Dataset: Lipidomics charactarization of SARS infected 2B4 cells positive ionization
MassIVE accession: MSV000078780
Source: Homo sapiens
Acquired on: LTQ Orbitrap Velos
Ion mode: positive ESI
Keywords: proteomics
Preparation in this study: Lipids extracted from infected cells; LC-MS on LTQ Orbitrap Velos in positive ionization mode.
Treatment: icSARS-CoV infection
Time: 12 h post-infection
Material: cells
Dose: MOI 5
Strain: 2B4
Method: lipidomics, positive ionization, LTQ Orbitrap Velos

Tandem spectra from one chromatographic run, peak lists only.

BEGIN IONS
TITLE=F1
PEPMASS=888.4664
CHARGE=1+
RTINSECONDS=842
209.1245 1
283.0192 2
419.2023 9
493.2520 100
569.2816 8
628.6367 2
703.3752 44
737.2993 32
777.4043 72
778.4344 1
853.5231 2
870.5147 4
871.3988 13
END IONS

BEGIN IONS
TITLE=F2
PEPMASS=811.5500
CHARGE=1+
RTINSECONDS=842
90.0630 6
103.0388 6
117.0907 3
121.0648 10
131.0701 7
133.0857 66
134.0892 10
147.0800 10
148.0839 3
149.0960 4
163.1119 3
165.0910 7
175.0960 4
177.1122 10
184.0731 100
185.0766 8
193.1225 4
247.2052 26
248.2085 13
291.2315 26
292.2345 22
811.5430 4
END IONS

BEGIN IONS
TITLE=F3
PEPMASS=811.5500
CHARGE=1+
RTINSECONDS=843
184.0170 2
291.1781 2
292.2351 1
335.2292 1
749.5723 3
750.5873 10
751.5316 91
752.1702 4
776.5536 1
793.5993 40
794.5460 100
795.1602 4
END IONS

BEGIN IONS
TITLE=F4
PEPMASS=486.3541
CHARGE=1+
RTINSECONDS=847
133.0927 2
200.1617 3
292.1593 5
304.2826 4
336.1782 2
380.2324 3
385.2020 10
386.2116 7
398.2580 2
399.2252 100
399.8355 6
413.2282 5
424.2979 4
440.3113 2
442.3598 2
449.3671 2
450.3034 7
451.2883 3
456.2743 2
468.2995 15
469.2523 22
477.5154 4
END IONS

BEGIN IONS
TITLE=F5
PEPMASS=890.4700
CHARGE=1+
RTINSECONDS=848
419.2648 5
420.2842 4
493.2563 40
494.2499 70
495.2171 56
570.4282 6
571.3480 5
703.5007 4
704.3544 15
705.4089 45
706.1769 3
738.3364 16
739.3718 28
754.6403 3
777.4001 3
778.5133 27
779.4265 100
854.5181 3
855.5299 18
872.4041 15
873.4412 39
890.4734 8
END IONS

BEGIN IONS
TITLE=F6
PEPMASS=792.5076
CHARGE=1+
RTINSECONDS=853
184.0243 5
605.5942 2
606.6585 3
607.6136 12
651.5986 25
705.4929 3
749.5178 100
750.1284 4
774.4318 1
775.4777 1
END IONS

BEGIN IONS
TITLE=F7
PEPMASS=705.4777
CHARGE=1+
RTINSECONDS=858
121.0646 21
131.0697 10
133.0856 96
135.0799 5
147.0802 19
149.0959 10
163.1110 7
165.0906 17
167.1057 2
173.0953 2
175.0958 5
175.1125 2
177.1119 12
184.0729 100
191.1066 5
193.1214 5
209.1167 4
211.1317 2
247.2049 59
273.2213 5
289.2531 4
291.2312 63
END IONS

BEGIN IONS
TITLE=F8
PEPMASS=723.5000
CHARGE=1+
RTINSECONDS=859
90.0630 10
103.0387 5
121.0646 17
122.0678 5
131.0700 9
133.0856 100
134.0889 19
147.0802 11
149.0956 5
165.0907 16
166.0936 5
175.0958 5
177.1118 17
178.1151 5
191.1063 4
209.1167 5
247.2049 30
248.2086 25
273.2202 4
274.2242 4
291.2311 42
292.2344 41
END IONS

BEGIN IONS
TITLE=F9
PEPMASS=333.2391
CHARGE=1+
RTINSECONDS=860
151.0469 4
191.1779 3
221.1385 3
233.0951 13
245.2089 3
249.1412 5
250.1377 3
263.1142 47
270.2142 9
271.2600 3
273.1711 3
275.2581 3
277.1254 13
287.1579 9
289.1628 3
291.1510 4
297.2530 5
303.2040 32
305.2117 7
314.2857 19
315.1891 100
316.1517 5
END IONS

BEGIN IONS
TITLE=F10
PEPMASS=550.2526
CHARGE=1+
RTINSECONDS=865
163.9556 5
409.2319 16
427.2349 3
461.2050 3
461.9727 1
504.2616 9
507.2107 100
507.8427 5
515.2746 1
532.3048 4
533.2731 3
541.7031 2
END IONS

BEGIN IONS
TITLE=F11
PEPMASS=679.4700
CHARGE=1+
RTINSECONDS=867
90.0631 12
103.0388 27
121.0645 16
131.0701 7
133.0856 100
134.0891 20
147.0797 10
163.1101 5
165.0909 19
166.0939 8
167.1064 6
177.1122 18
178.1142 4
191.1045 5
247.2050 28
248.2085 28
261.2174 4
273.2216 4
274.2232 5
291.2311 38
292.2341 41
679.4767 6
END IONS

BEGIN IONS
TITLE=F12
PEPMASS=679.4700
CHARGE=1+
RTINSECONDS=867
291.2135 2
292.2195 1
335.2538 1
536.3677 1
574.4542 1
617.4869 1
618.5270 4
619.4960 22
661.5482 28
662.4672 100
663.1038 5
END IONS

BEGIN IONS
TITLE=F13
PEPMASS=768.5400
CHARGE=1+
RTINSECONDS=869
90.0630 18
121.0647 11
131.0702 13
133.0856 100
134.0889 24
135.0900 5
147.0806 12
148.0844 5
149.0960 6
163.1120 5
165.0907 12
166.0945 5
175.0966 6
177.1118 16
184.0730 69
209.1166 4
247.2052 24
248.2087 27
249.2126 8
291.2317 37
292.2349 36
293.2380 17
END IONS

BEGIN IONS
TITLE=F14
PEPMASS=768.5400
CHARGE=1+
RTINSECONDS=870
184.0182 1
291.2004 1
292.1856 1
625.3853 1
627.5493 16
663.4887 2
707.5278 4
708.5014 10
709.5236 1
750.5950 18
751.5205 100
752.1894 4
END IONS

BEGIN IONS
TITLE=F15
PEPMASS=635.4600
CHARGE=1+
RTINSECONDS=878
291.2223 1
335.2608 2
336.2425 1
491.3087 1
492.3185 1
530.4227 1
573.4501 1
574.4656 3
575.4581 13
617.5217 50
618.4283 100
619.0821 4
END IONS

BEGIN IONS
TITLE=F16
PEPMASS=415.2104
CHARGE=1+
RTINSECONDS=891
91.0583 3
97.0205 1
117.0301 2
119.0535 100
126.9848 7
133.0025 5
144.9828 1
151.0232 2
247.0606 3
259.0806 2
277.0738 7
279.0882 4
295.1001 26
340.1858 2
341.1793 12
369.2175 2
377.2473 3
397.2164 3
END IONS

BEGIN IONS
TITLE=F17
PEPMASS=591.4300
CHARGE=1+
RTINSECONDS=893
90.0630 10
121.0646 28
122.0680 9
131.0701 5
133.0856 100
134.0889 22
147.0801 12
148.0835 5
149.0958 4
163.1115 4
165.0907 31
166.0941 12
177.1118 18
178.1149 7
191.1065 4
209.1167 10
210.1202 6
247.2051 30
248.2085 35
274.2238 4
291.2312 41
292.2346 56
END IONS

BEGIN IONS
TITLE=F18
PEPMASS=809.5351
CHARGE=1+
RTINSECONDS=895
121.0645 6
125.0002 2
131.0701 10
133.0856 25
134.0888 2
146.9815 12
147.0798 5
149.0956 2
165.0907 6
175.0961 3
177.1117 5
184.0729 100
185.0766 11
247.2048 15
248.2081 6
273.2202 2
291.2311 20
292.2346 6
604.5421 3
625.5159 5
626.5172 6
715.8643 2
END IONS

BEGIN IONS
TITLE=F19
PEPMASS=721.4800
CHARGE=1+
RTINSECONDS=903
121.0645 11
131.0700 9
132.0654 6
133.0856 100
147.0801 14
149.0702 5
149.0948 7
163.0906 5
165.0914 15
167.0117 5
167.1065 7
177.1114 18
179.0730 5
184.0727 33
209.1159 7
236.1094 7
247.2048 44
272.1189 5
273.2209 7
291.2314 68
311.2054 6
335.2662 6
END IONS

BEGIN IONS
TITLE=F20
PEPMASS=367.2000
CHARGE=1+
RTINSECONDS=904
233.1508 3
261.1456 27
269.1272 7
279.1561 2
297.1223 86
303.2288 5
315.1327 6
331.2236 71
339.2053 6
367.2001 100
END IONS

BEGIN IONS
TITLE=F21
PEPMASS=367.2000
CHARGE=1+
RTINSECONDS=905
175.1195 1
255.1331 1
261.0871 1
297.0838 100
297.9664 2
311.1426 4
315.1599 1
331.2190 98
332.1534 2
339.1734 7
348.3061 3
349.2415 13
350.2667 2
367.2050 4
END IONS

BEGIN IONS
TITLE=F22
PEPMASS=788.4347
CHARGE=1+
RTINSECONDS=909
183.9933 26
184.9515 2
375.1812 2
393.1761 4
419.1774 10
603.5484 14
619.3137 4
637.3168 1
659.3090 3
677.3612 35
753.3689 100
753.9949 4
770.4339 1
771.4272 1
END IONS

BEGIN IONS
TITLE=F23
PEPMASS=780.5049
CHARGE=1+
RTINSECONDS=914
175.0491 3
191.0780 5
235.0631 20
247.1620 7
255.1422 3
273.2028 3
279.0932 9
291.2083 25
299.1801 3
317.2246 4
323.0991 4
335.2303 14
343.2323 2
367.1734 3
411.1769 3
455.2600 2
637.3664 6
719.5087 5
720.5211 42
745.4463 2
762.6525 5
763.5344 100
END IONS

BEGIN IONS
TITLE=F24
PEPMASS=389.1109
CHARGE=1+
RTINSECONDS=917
221.2399 7
287.1310 11
288.2413 8
289.2286 6
296.2824 11
297.1304 42
315.2205 15
317.2095 10
325.3596 7
332.2023 11
333.1647 53
342.2248 13
343.2582 20
347.2295 10
351.1789 31
352.2087 22
353.1733 58
354.2638 9
361.2652 23
370.3604 17
371.1848 100
372.2624 20
END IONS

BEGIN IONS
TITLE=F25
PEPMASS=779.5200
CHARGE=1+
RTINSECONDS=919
191.0562 2
235.0598 7
247.2352 2
279.0523 4
291.1975 10
299.2007 1
317.2067 2
323.1286 2
335.1918 5
387.2344 2
388.3092 1
392.2646 3
393.3308 2
637.3467 3
716.3626 1
719.4592 100
720.1988 2
761.6134 3
762.4915 70
763.4764 18
END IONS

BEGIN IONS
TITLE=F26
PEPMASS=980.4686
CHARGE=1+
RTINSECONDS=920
209.0982 1
227.0044 7
265.2150 1
325.2350 1
493.2486 43
511.2375 17
549.3575 2
681.4810 1
737.4719 3
743.4751 2
777.4943 37
795.4439 27
829.6965 1
844.6249 1
917.5463 1
927.4717 1
944.6254 1
945.5734 2
961.7715 1
962.6899 6
963.5208 7
980.4553 100
END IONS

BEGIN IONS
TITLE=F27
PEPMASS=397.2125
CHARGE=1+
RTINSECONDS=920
97.1126 1
119.0570 31
133.0230 19
171.0847 1
173.0406 2
199.0626 3
207.0470 2
217.1007 2
247.0965 19
263.1250 35
271.1177 32
277.1393 2
297.0891 100
327.1577 2
337.2390 1
341.1725 5
351.1829 4
355.1953 2
361.2271 11
367.2044 7
369.1822 4
379.2215 36
END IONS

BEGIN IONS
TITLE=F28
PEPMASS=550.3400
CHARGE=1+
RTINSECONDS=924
228.1653 2
265.1659 4
313.3120 2
409.4053 3
427.2860 2
459.2113 2
462.0018 3
476.3094 2
494.2401 2
504.2046 2
506.3589 3
507.2342 24
514.4416 3
515.3901 2
518.5435 1
520.2065 2
532.3073 14
533.3597 100
534.7403 3
541.5193 10
END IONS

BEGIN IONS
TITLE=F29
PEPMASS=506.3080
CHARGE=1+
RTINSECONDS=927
209.0895 1
265.1517 9
325.0582 3
407.1313 2
408.3192 1
433.3040 2
470.3004 2
471.3870 2
487.3005 1
488.4394 10
489.2982 100
END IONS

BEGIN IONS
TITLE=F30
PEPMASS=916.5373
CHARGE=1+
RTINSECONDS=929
107.0256 5
117.0909 2
121.0646 8
131.0698 2
133.0854 6
147.0800 6
149.0959 4
151.0152 100
151.0513 5
163.1114 2
165.0902 6
167.1051 1
177.1123 1
191.1060 2
193.1212 2
195.0410 5
209.1171 1
247.2047 24
273.2215 2
283.0929 2
289.2516 1
291.2310 25
END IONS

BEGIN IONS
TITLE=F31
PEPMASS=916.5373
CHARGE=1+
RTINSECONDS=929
194.9450 7
235.0294 6
238.9541 12
247.1138 14
255.1391 6
273.1534 4
279.0663 6
282.9681 51
289.1678 6
291.1317 54
299.0682 10
317.2441 8
327.0291 17
335.1478 25
343.2426 5
371.0848 8
415.1260 6
459.1294 5
547.2958 4
773.4484 14
898.6904 6
899.5031 100
END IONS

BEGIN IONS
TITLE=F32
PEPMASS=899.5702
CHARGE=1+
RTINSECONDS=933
296.1693 20
340.2083 21
384.2443 17
428.2664 16
440.2898 21
471.3395 18
484.3707 30
515.3436 19
528.3900 44
572.4171 42
616.4303 30
660.4760 43
704.5187 17
720.6040 19
748.5200 100
751.4576 20
764.5432 25
765.4894 23
779.5045 16
792.5729 22
808.5779 62
882.5228 14
END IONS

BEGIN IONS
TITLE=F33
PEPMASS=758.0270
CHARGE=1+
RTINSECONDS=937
183.9715 100
281.1677 5
339.9526 75
429.1183 3
503.1626 8
603.5804 5
616.5175 3
617.6108 4
659.5840 3
660.5643 5
697.7751 3
698.5417 5
699.4785 3
712.4866 5
714.3161 4
722.4362 7
723.5438 3
727.3707 3
729.6930 6
739.4736 15
740.3907 30
741.3215 19
END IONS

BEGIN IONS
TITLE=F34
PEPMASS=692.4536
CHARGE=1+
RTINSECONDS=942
175.0255 2
177.0436 2
191.0214 4
209.0384 2
235.0542 14
247.1573 4
255.1133 3
279.0817 7
291.1787 20
299.1149 2
305.2609 2
317.2134 3
323.0961 4
335.2035 11
367.1405 3
379.2126 2
549.2845 9
631.4786 2
632.4630 12
674.6044 2
675.4542 100
676.0864 4
END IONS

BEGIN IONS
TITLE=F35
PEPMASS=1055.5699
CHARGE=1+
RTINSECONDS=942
361.2629 29
413.2467 45
484.3894 1
502.2675 67
554.2734 100
555.1453 2
END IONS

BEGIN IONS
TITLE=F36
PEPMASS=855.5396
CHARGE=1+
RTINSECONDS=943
296.1708 25
310.2808 13
340.2191 20
384.2471 17
428.3186 16
440.3454 21
471.3694 23
484.3806 39
515.3721 16
528.4092 49
559.4127 16
572.4366 35
616.4567 42
660.5040 18
676.4847 18
704.5259 100
707.4403 18
720.5333 24
721.4518 22
748.5633 21
764.5557 62
838.5764 12
END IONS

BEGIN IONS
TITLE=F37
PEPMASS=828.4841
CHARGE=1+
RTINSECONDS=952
107.0257 4
117.0906 1
121.0645 9
131.0700 2
133.0856 6
135.0800 1
147.0800 7
149.0958 3
151.0153 100
151.0514 4
163.1113 2
165.0906 7
167.1063 1
191.1066 2
193.1217 2
195.0413 5
209.1165 2
247.2049 23
273.2202 2
283.0929 2
289.2519 2
291.2312 25
END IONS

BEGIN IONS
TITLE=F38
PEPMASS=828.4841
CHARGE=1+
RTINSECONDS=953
194.9581 13
235.0509 9
238.9866 13
247.1537 17
255.0841 6
273.1721 6
279.1113 8
283.0297 62
289.2139 6
291.1609 63
299.1364 9
317.2158 9
327.0649 20
335.2070 36
343.1998 5
371.0768 9
415.1225 7
459.1281 5
629.5720 6
685.3110 20
810.5974 5
811.4843 100
END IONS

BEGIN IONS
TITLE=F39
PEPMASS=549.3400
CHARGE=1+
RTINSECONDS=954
124.9858 1
184.0137 100
185.0128 27
313.2515 2
460.9506 2
462.1835 1
503.3212 1
506.3215 2
513.3376 2
531.2852 6
532.3759 42
540.8046 1
END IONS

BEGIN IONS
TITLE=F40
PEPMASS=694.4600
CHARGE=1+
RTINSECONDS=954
103.0388 100
104.0422 19
105.0428 8
121.0647 7
122.0676 2
133.0857 9
134.0889 2
147.0649 8
147.0798 4
148.0687 2
151.0149 4
165.0904 5
166.0944 4
184.0743 2
209.1154 2
235.1185 2
247.2046 8
248.2082 8
249.2119 3
291.2314 9
292.2349 11
293.2379 8
END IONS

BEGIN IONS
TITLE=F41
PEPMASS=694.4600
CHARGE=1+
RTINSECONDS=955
191.0072 4
235.0750 10
236.0630 6
237.0882 4
247.1588 3
255.1717 3
279.1090 4
280.1489 4
291.2193 11
292.1959 12
293.2038 7
323.1015 2
335.2581 5
336.2624 6
337.2503 6
497.2862 3
550.2924 4
551.3325 9
634.4868 7
676.4250 7
677.4722 100
694.4553 6
END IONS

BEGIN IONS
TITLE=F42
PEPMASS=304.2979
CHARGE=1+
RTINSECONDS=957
91.0542 6
122.0811 3
212.2370 13
256.2632 4
304.3020 100
END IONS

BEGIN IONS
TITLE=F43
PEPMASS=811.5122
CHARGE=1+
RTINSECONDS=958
90.0186 51
103.0753 27
117.0909 69
131.0701 39
133.0856 100
147.0799 22
161.0960 26
161.1170 32
175.0964 26
175.1112 23
177.1119 24
184.0730 36
219.1368 31
247.2051 50
291.2312 87
296.2063 26
310.2218 42
440.3366 24
484.3622 39
528.3881 30
572.4155 41
660.4670 55
END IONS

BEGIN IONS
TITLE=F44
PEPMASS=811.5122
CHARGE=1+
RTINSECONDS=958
296.1491 38
310.1770 14
340.1927 27
384.2431 20
427.3037 14
428.2624 17
440.3081 29
471.3316 25
484.3613 55
515.3285 26
528.3972 42
572.4180 44
616.4498 20
632.4558 14
660.4813 100
663.4099 18
676.4839 21
677.4135 23
691.4365 15
704.4861 24
720.5079 56
794.5243 13
END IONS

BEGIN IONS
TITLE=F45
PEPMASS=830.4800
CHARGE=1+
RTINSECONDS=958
90.0266 3
107.0258 4
109.0228 5
121.0647 12
133.0857 12
147.0801 10
149.0963 4
151.0154 68
151.0513 3
152.0188 12
153.0125 100
153.0474 4
163.1112 4
165.0908 11
191.1061 3
195.0423 4
197.0387 5
247.2052 33
248.2087 9
273.2213 3
291.2313 35
292.2349 9
END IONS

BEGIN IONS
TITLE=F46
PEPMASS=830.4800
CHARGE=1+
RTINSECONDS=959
194.9958 10
197.0063 10
235.0809 11
238.9566 8
241.0233 10
247.1734 23
255.1228 9
283.0414 40
284.0721 17
285.0575 48
291.2047 80
292.2371 26
299.1508 11
317.2491 9
327.0653 12
329.0745 15
335.2259 44
336.2426 18
686.3725 13
687.4122 20
812.5280 94
813.4990 100
END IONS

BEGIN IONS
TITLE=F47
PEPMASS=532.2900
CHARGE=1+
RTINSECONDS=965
269.2072 1
270.1957 2
271.2014 2
389.2886 24
390.2742 54
391.2596 100
486.3320 2
END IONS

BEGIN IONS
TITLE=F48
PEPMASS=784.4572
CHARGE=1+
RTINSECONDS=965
107.0256 4
121.0646 9
131.0697 1
133.0856 5
135.0802 1
147.0800 6
149.0958 3
151.0153 100
151.0518 4
163.1121 1
165.0908 8
184.0729 9
191.1061 2
193.1215 1
195.0414 6
209.1165 2
239.0679 1
247.2049 24
273.2206 2
283.0938 3
289.2507 1
291.2311 29
END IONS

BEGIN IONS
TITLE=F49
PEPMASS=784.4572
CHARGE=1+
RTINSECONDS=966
184.0337 7
194.9801 11
235.1013 9
238.9923 14
247.1493 22
255.1136 10
273.1963 8
279.1163 7
283.0432 76
289.2706 5
291.1711 75
299.1206 8
317.2128 8
327.0414 24
335.2194 44
371.0361 10
415.1124 9
459.1478 6
641.3120 31
724.5239 6
766.6427 6
767.4625 100
END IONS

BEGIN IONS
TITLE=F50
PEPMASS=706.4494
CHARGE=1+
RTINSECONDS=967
95.1132 4
116.0701 4
117.0543 17
121.0647 7
132.8497 3
133.0851 13
147.0808 4
161.0821 5
184.0729 100
201.0779 3
221.1162 29
247.2058 10
291.2308 16
308.3343 4
395.2401 11
411.1618 3
413.4393 4
474.9915 4
518.0076 4
532.8953 4
625.6866 4
671.4092 13
END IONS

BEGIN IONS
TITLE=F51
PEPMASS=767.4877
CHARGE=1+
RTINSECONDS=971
296.1896 47
310.2125 20
340.2161 34
384.2629 26
427.2640 23
440.3193 50
471.3444 38
472.3147 20
484.3568 46
515.3248 22
528.3899 55
559.4271 17
572.4419 23
588.4250 16
616.4639 100
619.3702 16
632.4835 18
633.4074 26
660.4830 22
676.4937 56
704.5074 19
750.4982 19
END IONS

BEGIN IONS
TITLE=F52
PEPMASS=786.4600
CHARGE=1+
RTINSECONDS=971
184.0046 32
196.9793 10
235.0625 8
240.9966 11
247.1518 18
255.1373 8
283.0102 14
284.0555 9
285.0366 50
291.1708 66
292.1602 17
299.1626 6
317.2089 9
329.0731 18
335.2208 37
336.2920 9
373.0943 7
417.1515 8
642.4476 6
643.3114 22
768.4756 33
769.4325 100
END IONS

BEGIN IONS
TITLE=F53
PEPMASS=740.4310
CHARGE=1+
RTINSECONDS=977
150.9461 12
195.0607 13
209.0305 7
235.0492 8
239.0743 14
247.1398 16
255.0855 7
279.1041 7
283.0287 57
291.1873 72
299.2108 6
317.2371 9
327.0748 23
335.2214 36
371.1122 9
379.2509 6
415.1737 5
597.2924 40
599.5363 7
705.4444 7
722.6627 12
723.4114 100
END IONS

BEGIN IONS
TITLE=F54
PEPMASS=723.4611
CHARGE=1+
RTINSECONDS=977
90.0185 34
103.0753 21
117.0909 39
131.0700 31
133.0856 100
147.1011 19
161.0958 50
161.1166 19
175.0962 21
177.1119 25
205.1214 58
223.1324 20
247.2053 27
249.1481 48
266.1950 19
291.2310 58
293.1736 23
296.2058 19
310.2214 31
440.3354 20
484.3619 40
572.4153 58
END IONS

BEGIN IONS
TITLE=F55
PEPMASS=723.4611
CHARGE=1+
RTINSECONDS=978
239.0895 17
296.1439 51
310.1887 17
340.2064 41
384.2147 17
396.2859 18
427.2927 22
428.2757 19
440.3163 45
441.3023 18
471.3373 40
484.3594 55
515.2826 34
528.3864 25
559.3876 17
572.4091 100
575.3487 48
632.4482 49
660.4454 17
663.5175 17
705.4672 20
706.4714 90
END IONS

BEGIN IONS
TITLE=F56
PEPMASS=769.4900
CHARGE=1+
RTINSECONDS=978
90.0186 17
103.0750 12
117.0908 21
131.0691 10
133.0857 33
134.0890 11
147.1016 8
161.0961 7
161.1177 8
175.1119 6
184.0728 100
185.0763 11
205.1218 7
247.2054 9
248.2080 8
291.2310 16
292.2348 9
293.2383 7
530.3922 14
618.4473 22
628.5402 6
769.4944 15
END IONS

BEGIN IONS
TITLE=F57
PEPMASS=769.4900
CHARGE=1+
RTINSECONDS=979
184.0117 11
296.2052 9
297.1512 10
341.2214 9
441.3603 10
442.3810 12
473.3708 11
485.3472 11
486.3361 11
530.3810 14
617.4746 8
618.4590 39
621.3835 12
628.5708 100
634.4678 10
635.4130 11
678.4785 25
706.4619 9
709.5438 9
751.3622 15
752.5062 14
769.4785 17
END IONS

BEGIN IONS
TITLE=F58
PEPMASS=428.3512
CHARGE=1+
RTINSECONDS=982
210.0943 8
227.2249 2
243.0092 14
271.0421 10
285.0403 5
288.2537 2
299.0350 86
309.1834 5
318.8496 8
340.9198 12
354.0153 19
355.1006 100
365.3885 3
372.2161 6
382.1810 25
392.2578 5
393.2418 7
397.2519 27
410.2299 43
411.2033 39
419.6650 10
420.3663 3
END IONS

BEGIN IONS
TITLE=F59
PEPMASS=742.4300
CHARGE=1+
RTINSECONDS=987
109.0227 4
121.0646 12
133.0856 7
147.0800 8
149.0957 4
151.0153 29
152.0186 7
153.0123 100
153.0471 4
163.1111 2
165.0907 11
184.0730 3
195.0414 2
197.0385 6
209.1165 3
247.2050 27
248.2086 4
273.2209 2
285.0906 3
291.2311 32
292.2347 5
293.2384 2
END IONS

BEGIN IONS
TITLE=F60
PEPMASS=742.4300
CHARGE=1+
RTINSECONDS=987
152.9531 17
196.9695 10
209.0394 8
235.0604 9
241.0002 10
247.1517 17
255.0832 8
283.0398 19
284.0386 11
285.0297 53
291.1755 75
292.1737 19
299.1192 8
317.2053 7
329.0525 17
335.2011 39
336.1806 10
373.0878 8
598.3021 12
599.2720 38
724.4072 47
725.4136 100
END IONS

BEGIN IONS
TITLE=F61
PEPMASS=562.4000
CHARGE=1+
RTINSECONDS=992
90.0631 9
103.0388 100
104.0421 27
105.0429 13
121.0646 27
122.0680 12
133.0856 42
134.0889 19
147.0804 9
165.0907 28
166.0939 21
209.1163 10
261.2205 9
262.2247 11
291.2307 9
292.2348 17
293.2378 11
305.2470 13
306.2500 16
307.2530 14
461.2621 13
562.3961 13
END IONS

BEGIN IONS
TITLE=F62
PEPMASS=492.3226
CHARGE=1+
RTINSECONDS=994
377.2572 1
380.2349 1
418.3722 1
419.3251 2
421.3185 4
422.3441 5
432.4004 2
435.2375 3
436.2618 23
446.3442 1
456.3521 1
457.3242 2
474.3768 13
475.3310 100
476.4453 1
483.9120 20
END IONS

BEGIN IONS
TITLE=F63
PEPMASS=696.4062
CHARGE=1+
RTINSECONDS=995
150.9344 29
165.0328 7
195.0087 11
209.0527 9
235.0502 7
239.0000 12
247.1377 14
253.0771 6
255.1523 6
273.1901 5
279.1260 6
283.0531 52
291.1843 63
317.2142 6
327.0537 19
335.2068 34
371.1152 9
379.2058 6
511.3028 4
553.2206 57
678.4749 8
679.4245 100
END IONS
